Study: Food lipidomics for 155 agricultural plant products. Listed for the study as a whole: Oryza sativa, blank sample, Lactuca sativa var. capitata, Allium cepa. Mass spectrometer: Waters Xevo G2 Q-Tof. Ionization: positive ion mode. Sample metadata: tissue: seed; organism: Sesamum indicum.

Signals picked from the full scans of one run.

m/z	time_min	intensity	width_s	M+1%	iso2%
449.325	3.00	4.2e2	2	-	-
335.222	3.00	3.9e2	2	-	-
420.321	3.00	4.8e2	3	-	-
453.211	3.00	4.3e2	3	-	-
195.126	3.00	3.5e2	2	-	-
283.263	3.00	5.8e2	2	-	-
401.344	3.00	5.3e2	1	-	-
167.034	3.02	4.8e2	2	-	-
423.303	3.02	6.9e2	3	-	-
338.336	3.02	4.3e2	2	-	-
171.153	3.03	1.6e3	3	11	-
229.177	3.03	9.1e2	2	-	-
311.317	3.03	7.3e2	1	-	-
279.152	3.03	5.2e2	3	-	-
383.313	3.03	9.1e2	3	-	-
119.089	3.03	3.7e2	1	-	-
419.314	3.03	7.9e2	6	-	-
284.291	3.03	7.3e2	3	-	-
103.109	3.03	7.0e2	2	-	-
195.124	3.03	3.7e2	2	-	-
418.356	3.04	1.3e3	2	-	-
251.187	3.04	1.2e3	1	-	-
285.305	3.04	5.6e2	2	-	-
381.294	3.04	1.0e3	2	-	-
111.090	3.04	4.8e2	3	-	-
130.048	3.04	4.5e2	2	-	-
341.306	3.04	4.5e2	2	-	-
103.112	3.04	3.8e2	2	-	-
359.313	3.05	1.6e3	3	-	-
402.341	3.05	5.1e2	3	-	-
129.098	3.05	1.5e3	2	-	-
423.297	3.05	5.7e2	3	-	-
187.125	3.05	4.9e2	1	-	-
427.373	3.05	4.7e2	2	-	-
129.101	3.06	1.4e3	4	-	-
267.146	3.06	6.9e2	4	-	-
139.042	3.06	8.0e2	2	-	-
293.195	3.06	7.4e2	4	-	-
142.940	3.06	5.5e2	3	-	-
156.109	3.06	3.9e2	3	-	-
338.340	3.07	9.3e2	6	-	-
267.136	3.07	7.5e2	1	-	-
300.288	3.08	1.1e3	3	-	-
139.045	3.08	7.3e2	3	-	-
372.258	3.08	7.3e2	2	-	-
396.230	3.08	6.6e2	3	-	-
578.441	3.09	6.6e2	3	-	-
583.416	3.09	4.4e2	4	-	-
443.374	3.10	3.7e2	4	-	-
150.022	3.10	4.0e2	5	-	-
399.342	3.10	3.7e2	13	-	-
267.140	3.11	4.1e2	3	-	-
478.362	3.11	3.7e2	3	-	-
280.165	3.14	1.0e3	3	-	-
492.351	3.14	4.6e2	2	-	-
151.101	3.15	6.6e2	3	-	-
280.160	3.16	1.1e3	8	-	-
119.091	3.16	3.7e2	9	-	-
415.272	3.17	5.6e2	6	-	-
195.125	3.17	4.2e2	5	-	-
799.599	3.18	1.2e3	5	-	-
397.292	3.18	1.1e3	8	-	-
524.389	3.18	9.0e2	4	-	-
168.035	3.18	6.0e2	6	-	-
199.173	3.18	4.9e2	9	-	-
311.299	3.19	5.8e2	4	-	-
207.154	3.19	5.4e2	4	-	-
166.958	3.19	3.9e2	7	-	-
171.129	3.20	6.0e2	5	-	-
450.325	3.20	5.2e2	4	-	-
114.094	3.20	5.1e2	7	-	-
479.354	3.20	3.9e2	4	-	-
191.069	3.20	3.7e2	10	-	-
209.080	3.21	1.2e3	4	-	-
103.113	3.21	6.1e2	3	-	-
113.133	3.21	5.5e2	8	-	-
281.167	3.21	5.4e2	4	-	-
102.090	3.21	4.4e2	7	-	-
788.572	3.21	3.7e2	4	-	-
478.351	3.22	7.7e2	9	-	-
804.542	3.22	6.7e2	9	-	-
373.319	3.22	5.3e2	4	-	-
142.121	3.22	5.3e2	4	-	-
451.347	3.22	4.6e2	4	-	-
388.341	3.23	1.0e3	6	22	-
423.325	3.23	4.8e2	4	-	-
478.366	3.23	4.3e2	8	-	-
226.180	3.23	3.6e2	6	-	-
384.347	3.24	9.3e2	10	-	-
209.084	3.24	7.9e2	3	-	-
805.559	3.24	5.3e2	4	-	-
613.384	3.25	7.9e2	3	35	-
114.091	3.25	4.5e2	9	-	-
524.387	3.27	9.2e2	6	-	-
581.442	3.27	5.7e2	4	-	-
418.248	3.27	3.7e2	10	-	-
280.163	3.28	6.7e2	3	-	-
388.336	3.29	8.8e2	4	-	-
397.302	3.29	4.5e2	4	-	-
309.229	3.29	4.2e2	10	-	-
